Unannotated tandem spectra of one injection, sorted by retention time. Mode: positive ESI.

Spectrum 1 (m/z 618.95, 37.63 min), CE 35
550.34[53], 570.15[49], 593.50[41], 595.13[73], 596.38[100]
597.21[50], 601.95[89], 608.06[84]

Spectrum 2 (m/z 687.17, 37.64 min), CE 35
663.87[73], 665.64[54], 667.67[100], 669.85[88], 673.43[85]
676.14[73], 678.22[50], 679.10[53]

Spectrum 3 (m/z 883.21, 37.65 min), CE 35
830.72[28], 835.38[39], 842.67[30], 843.41[28], 846.09[33]
848.38[34], 851.07[30], 860.45[36], 861.69[29], 862.74[62]
863.63[26], 865.18[100], 871.09[46]

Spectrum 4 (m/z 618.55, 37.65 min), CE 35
392.69[57], 586.22[52], 593.59[57], 595.35[96], 596.06[92]
599.55[50], 601.77[93], 605.54[68], 608.13[100]

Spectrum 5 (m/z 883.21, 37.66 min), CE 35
832.43[42], 835.34[95], 842.77[47], 848.34[52], 850.94[68]
853.93[40], 860.48[44], 862.93[93], 864.01[40], 864.84[100]
865.69[87]

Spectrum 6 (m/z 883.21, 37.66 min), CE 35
711.62[27], 834.72[27], 835.36[55], 842.76[29], 849.35[26]
853.84[27], 859.49[25], 861.86[34], 862.99[76], 864.66[100]
865.81[75]

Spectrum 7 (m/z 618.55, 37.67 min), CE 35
522.65[49], 593.24[76], 596.26[55], 599.10[100], 601.88[74]
607.85[95]

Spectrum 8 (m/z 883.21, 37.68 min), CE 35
711.97[32], 781.09[29], 835.03[66], 840.24[29], 843.26[36]
848.44[41], 860.40[35], 862.01[70], 863.00[38], 864.55[78]
865.45[100], 867.53[32], 868.32[31], 871.13[32], 873.86[28]

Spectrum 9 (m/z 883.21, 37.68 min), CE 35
821.76[29], 830.89[38], 835.03[32], 843.24[33], 845.60[28]
847.77[42], 848.57[35], 859.70[63], 863.00[94], 864.73[67]
865.64[100], 870.86[29], 872.86[41]

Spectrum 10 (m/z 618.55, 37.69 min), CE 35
522.01[42], 523.85[39], 526.37[35], 554.58[85], 592.11[56]
595.64[100], 599.06[73], 603.64[37], 607.73[94]

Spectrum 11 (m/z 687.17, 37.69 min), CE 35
522.18[62], 653.52[62], 658.73[61], 665.09[78], 667.51[100]
668.37[52], 669.28[48], 671.68[51], 673.45[47], 675.98[78]
676.71[50]

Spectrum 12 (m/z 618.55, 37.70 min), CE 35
581.18[50], 583.64[43], 593.41[51], 595.45[100], 596.61[46]
599.60[42], 601.98[44], 607.80[68]

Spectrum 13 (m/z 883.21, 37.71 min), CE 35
830.44[26], 835.07[30], 851.19[38], 860.21[35], 862.98[35]
864.71[100], 865.66[32], 868.37[26], 871.15[36], 873.31[36]

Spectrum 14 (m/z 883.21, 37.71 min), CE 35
788.62[30], 835.12[100], 847.96[48], 851.04[38], 860.18[30]
862.80[68], 864.45[63], 865.43[97], 867.01[44], 870.87[28]
872.69[35]

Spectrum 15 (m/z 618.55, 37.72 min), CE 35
522.44[62], 574.78[48], 581.32[59], 590.19[44], 595.16[55]
596.19[100], 601.75[75], 607.99[76]

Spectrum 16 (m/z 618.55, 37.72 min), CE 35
521.93[68], 592.03[65], 593.13[68], 593.83[68], 601.98[100]

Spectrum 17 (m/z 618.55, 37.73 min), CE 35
588.66[77], 591.94[100], 593.53[63], 595.65[82], 601.97[72]
602.76[59]

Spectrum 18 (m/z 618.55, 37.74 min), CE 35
522.21[45], 591.67[35], 593.00[59], 593.78[39], 595.52[67]
596.48[38], 599.08[42], 607.85[100]

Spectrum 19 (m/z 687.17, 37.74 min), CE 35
654.76[57], 663.92[88], 669.83[84], 671.49[69], 673.53[100]
676.98[65]

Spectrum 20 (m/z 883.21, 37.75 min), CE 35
814.76[29], 831.23[34], 835.09[42], 843.31[41], 846.15[24]
860.24[44], 861.94[25], 863.09[46], 864.78[100], 865.44[31]
871.24[27]

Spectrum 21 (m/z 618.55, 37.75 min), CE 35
522.26[44], 549.75[37], 554.12[40], 593.41[69], 595.64[100]
599.63[62], 602.08[80], 605.99[49], 607.61[78]

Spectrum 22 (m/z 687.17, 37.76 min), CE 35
522.28[76], 659.87[80], 665.38[71], 669.30[100], 676.02[96]

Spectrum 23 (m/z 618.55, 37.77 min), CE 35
522.32[53], 593.53[48], 595.70[56], 602.02[39], 607.85[100]

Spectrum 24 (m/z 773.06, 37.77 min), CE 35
701.81[37], 704.64[39], 738.33[49], 744.67[46], 746.25[65]
755.27[66], 756.48[39], 757.54[100], 762.68[87], 763.60[40]

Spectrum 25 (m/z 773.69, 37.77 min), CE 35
523.01[57], 704.66[61], 732.87[56], 738.28[99], 739.11[83]
742.88[100], 752.61[75], 756.76[86], 757.83[83], 761.38[81]
763.05[84]

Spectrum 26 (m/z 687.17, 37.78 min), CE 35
614.03[67], 653.53[67], 665.43[75], 667.47[57], 669.71[71]
677.75[100]

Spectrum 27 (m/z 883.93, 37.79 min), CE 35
738.78[33], 814.38[24], 830.93[27], 835.05[29], 848.12[41]
859.36[24], 860.33[47], 862.53[35], 863.31[24], 864.85[100]
865.68[28], 867.80[28]

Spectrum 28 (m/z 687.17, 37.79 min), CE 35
628.22[56], 653.69[53], 664.39[95], 665.39[100], 669.76[97]
672.20[55], 673.53[73], 674.67[50], 676.55[52], 679.11[61]

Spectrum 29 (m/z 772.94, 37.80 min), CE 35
699.00[55], 728.70[64], 738.39[70], 742.37[62], 750.69[64]
752.95[79], 755.30[64], 760.11[66], 762.71[100]

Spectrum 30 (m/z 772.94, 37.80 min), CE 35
699.07[52], 701.36[80], 702.11[68], 728.78[52], 732.06[65]
738.73[66], 739.46[58], 746.55[62], 753.02[93], 755.34[65]
762.74[100]

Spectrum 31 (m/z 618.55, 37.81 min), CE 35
392.70[39], 522.10[57], 523.00[43], 549.84[77], 554.55[49]
583.55[44], 593.50[67], 595.51[100], 601.85[73], 602.91[39]
607.74[86]

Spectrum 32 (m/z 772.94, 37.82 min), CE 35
699.45[46], 701.62[45], 702.50[71], 720.37[57], 728.94[45]
744.65[100], 746.04[45], 747.01[60], 748.18[58], 752.89[47]
756.72[47], 762.57[55]

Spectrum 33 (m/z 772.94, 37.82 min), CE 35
702.15[77], 713.80[80], 728.62[73], 732.58[78], 739.20[73]
746.36[84], 748.49[71], 755.08[77], 762.76[100], 763.72[88]

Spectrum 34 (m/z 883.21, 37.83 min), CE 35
738.24[29], 826.61[32], 830.68[27], 835.46[45], 843.08[28]
848.13[55], 859.81[63], 860.70[33], 863.02[49], 863.95[28]
864.92[100], 865.75[33], 871.81[32]

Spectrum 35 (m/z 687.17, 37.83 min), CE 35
550.21[40], 573.35[45], 665.41[100], 675.68[48], 677.36[81]

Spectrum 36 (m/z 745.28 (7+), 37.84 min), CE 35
405.91[7], 699.15[9], 713.54[11], 729.43[7], 731.35[19]
731.97[19], 734.00[10], 734.62[100], 810.59[29], 811.54[14]
828.84[8], 829.46[12], 832.50[11], 847.99[17], 855.50[11]
877.25[9], 877.98[7], 881.19[42], 1923.39[15], 1952.36[25]
1984.82[7], 1990.23[30]

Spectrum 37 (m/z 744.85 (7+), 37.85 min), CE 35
550.42[5], 699.15[8], 712.67[5], 726.64[7], 728.82[8]
731.54[34], 734.45[100], 805.17[7], 810.52[29], 811.64[10]
829.59[10], 832.94[9], 848.01[25], 848.68[6], 877.46[11]
881.09[36], 934.02[6], 1855.51[24], 1944.66[21], 1955.06[6]
1986.13[5], 1993.69[26]

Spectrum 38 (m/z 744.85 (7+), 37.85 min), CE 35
688.46[8], 722.07[10], 728.87[12], 731.63[27], 734.43[100]
810.50[23], 811.58[15], 829.28[21], 832.72[12], 848.05[22]
855.26[13], 877.52[10], 880.88[19], 881.49[24], 933.58[7]
1911.95[12], 1944.15[36], 1955.87[26], 1957.74[9], 1965.02[7]
1969.66[36], 1997.76[11]

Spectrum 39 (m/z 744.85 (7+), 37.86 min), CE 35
405.95[9], 682.79[7], 699.06[6], 713.28[8], 715.34[7]
731.65[31], 734.45[100], 804.98[7], 810.58[20], 811.58[9]
828.99[14], 832.91[12], 837.17[7], 838.28[8], 848.00[35]
854.96[9], 855.74[10], 877.70[11], 881.11[37], 1945.27[9]
1965.98[10], 1976.33[12]

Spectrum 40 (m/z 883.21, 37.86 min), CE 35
830.70[39], 835.04[37], 848.36[26], 854.44[32], 856.68[35]
860.58[32], 861.75[35], 862.83[66], 864.58[63], 865.37[100]
867.62[28]

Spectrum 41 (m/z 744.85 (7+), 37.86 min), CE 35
406.03[8], 699.02[7], 712.61[9], 731.50[24], 734.37[100]
810.53[31], 811.55[9], 829.14[17], 832.72[15], 836.91[9]
847.95[25], 854.99[9], 855.71[7], 877.67[8], 880.88[37]
1930.13[12], 1947.98[7], 1979.59[8], 1988.29[12], 1992.11[12]
1992.79[11], 1999.25[13]

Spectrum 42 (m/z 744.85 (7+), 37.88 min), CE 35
406.01[8], 718.26[6], 722.06[7], 727.00[6], 729.13[5]
731.57[28], 734.48[100], 810.02[5], 810.69[22], 811.58[11]
829.22[17], 832.37[8], 833.12[9], 848.00[17], 855.16[9]
874.43[5], 877.45[7], 881.12[33], 1964.86[5], 1971.39[6]
1979.43[7], 1996.20[14]

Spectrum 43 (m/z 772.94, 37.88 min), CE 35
699.14[53], 714.14[39], 732.49[44], 742.46[50], 744.44[43]
745.90[43], 746.94[40], 757.85[39], 759.60[42], 761.59[53]
762.56[100], 763.67[41]

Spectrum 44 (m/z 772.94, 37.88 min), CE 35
699.15[31], 701.96[34], 706.83[42], 713.96[45], 720.25[34]
742.28[67], 746.59[35], 750.96[41], 753.07[31], 757.44[85]
760.30[39], 762.66[100]

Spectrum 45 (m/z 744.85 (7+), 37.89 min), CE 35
699.00[7], 715.78[7], 726.92[6], 728.80[6], 729.54[7]
731.61[22], 734.40[100], 810.55[23], 811.60[9], 820.88[7]
829.05[16], 832.83[13], 848.10[25], 855.25[13], 877.76[7]
881.02[35], 1923.27[8], 1965.78[6], 1978.49[8], 1979.37[11]
1994.69[21], 1998.93[7]

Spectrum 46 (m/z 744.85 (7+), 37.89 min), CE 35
405.97[7], 727.00[7], 728.84[9], 729.68[9], 731.50[34]
732.34[11], 734.48[100], 805.07[9], 810.65[27], 811.59[9]
829.23[19], 832.58[9], 836.98[7], 847.89[18], 855.26[7]
880.98[28], 881.71[9], 1921.83[19], 1946.04[46], 1949.17[8]
1964.52[14], 1983.08[11]

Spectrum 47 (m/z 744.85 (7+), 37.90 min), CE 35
406.06[5], 699.27[5], 713.19[11], 730.13[7], 731.60[25]
734.43[100], 810.55[21], 811.60[13], 812.91[6], 829.19[20]
832.66[15], 833.28[7], 838.58[5], 847.98[19], 855.35[11]
858.20[10], 877.55[11], 881.04[32], 933.29[7], 934.20[5]
1979.92[9], 1995.57[34]

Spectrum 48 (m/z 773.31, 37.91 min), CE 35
701.97[100], 704.82[51], 732.41[50], 738.62[80], 742.09[42]
742.91[34], 750.91[36], 762.64[56]

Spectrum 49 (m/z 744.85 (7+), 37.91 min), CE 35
405.99[11], 688.61[7], 713.38[9], 726.92[10], 728.90[8]
731.60[18], 734.51[100], 810.56[23], 811.54[13], 829.19[19]
830.45[7], 832.65[17], 848.11[29], 855.59[8], 874.34[12]
877.82[14], 880.58[10], 881.21[41], 1949.00[11], 1955.57[9]
1984.72[10], 1988.65[51]

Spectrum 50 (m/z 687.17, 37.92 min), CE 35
526.38[47], 660.67[59], 664.09[50], 665.16[100], 667.48[90]
668.45[43], 669.48[40], 674.04[63], 677.15[41], 677.97[53]
679.00[67]

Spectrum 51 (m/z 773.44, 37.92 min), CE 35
729.29[64], 732.56[67], 738.54[78], 742.11[96], 744.48[96]
745.38[59], 757.45[75], 761.19[87], 762.67[100]

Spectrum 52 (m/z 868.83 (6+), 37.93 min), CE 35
683.20[25], 803.10[46], 810.52[89], 811.57[29], 820.23[33]
838.40[35], 847.85[25], 854.70[47], 858.53[32], 962.53[62]
990.22[28], 994.94[95], 1001.68[84], 1016.97[36], 1017.60[100]
1045.60[24], 1073.10[50], 1115.93[40], 1960.15[65], 1970.67[29]
1988.20[35], 1989.74[59]

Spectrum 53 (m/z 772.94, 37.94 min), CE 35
663.72[85], 695.73[62], 732.51[60], 745.27[69], 751.05[82]
755.28[73], 757.50[99], 759.69[63], 760.79[68], 761.82[62]
762.74[100]

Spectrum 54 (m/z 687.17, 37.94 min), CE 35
598.83[58], 660.51[58], 663.37[61], 664.79[64], 667.71[78]
676.11[70], 677.81[100]

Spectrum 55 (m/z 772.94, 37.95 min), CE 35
699.26[43], 701.38[61], 732.99[42], 735.47[50], 738.59[44]
757.30[49], 760.41[41], 762.67[100], 763.45[56]

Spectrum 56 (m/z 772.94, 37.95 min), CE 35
701.89[55], 732.25[94], 738.34[40], 742.75[62], 744.38[69]
752.96[55], 755.27[44], 757.67[72], 762.50[100]

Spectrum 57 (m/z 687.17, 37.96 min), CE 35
522.65[49], 653.70[41], 658.71[48], 665.09[85], 667.56[100]
669.73[59], 676.90[54], 677.81[38]

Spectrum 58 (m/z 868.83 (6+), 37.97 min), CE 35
682.70[32], 803.17[40], 810.56[50], 811.58[24], 838.15[18]
854.65[25], 858.03[27], 923.62[19], 934.28[29], 962.62[48]
994.75[76], 1001.46[51], 1006.49[22], 1017.35[100], 1045.32[26]
1073.03[39], 1100.94[37], 1115.92[18], 1974.46[32], 1978.41[19]
1993.72[35], 1999.52[23]

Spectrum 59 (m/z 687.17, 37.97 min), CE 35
628.35[85], 663.81[56], 665.08[100], 667.58[88], 677.41[60]
678.69[54]

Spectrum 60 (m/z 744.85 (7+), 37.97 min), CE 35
712.40[7], 728.57[7], 731.52[28], 732.64[7], 734.42[100]
770.59[9], 805.06[6], 810.57[25], 811.69[12], 818.40[8]
829.27[22], 832.76[29], 848.04[23], 855.49[12], 858.61[6]
875.32[7], 877.55[12], 881.10[50], 1978.57[9], 1980.25[7]
1996.69[13], 1998.10[7]

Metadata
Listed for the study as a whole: food metagenome, blank sample
MS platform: LTQ-FT (Thermo Fisher Scientific)
Sample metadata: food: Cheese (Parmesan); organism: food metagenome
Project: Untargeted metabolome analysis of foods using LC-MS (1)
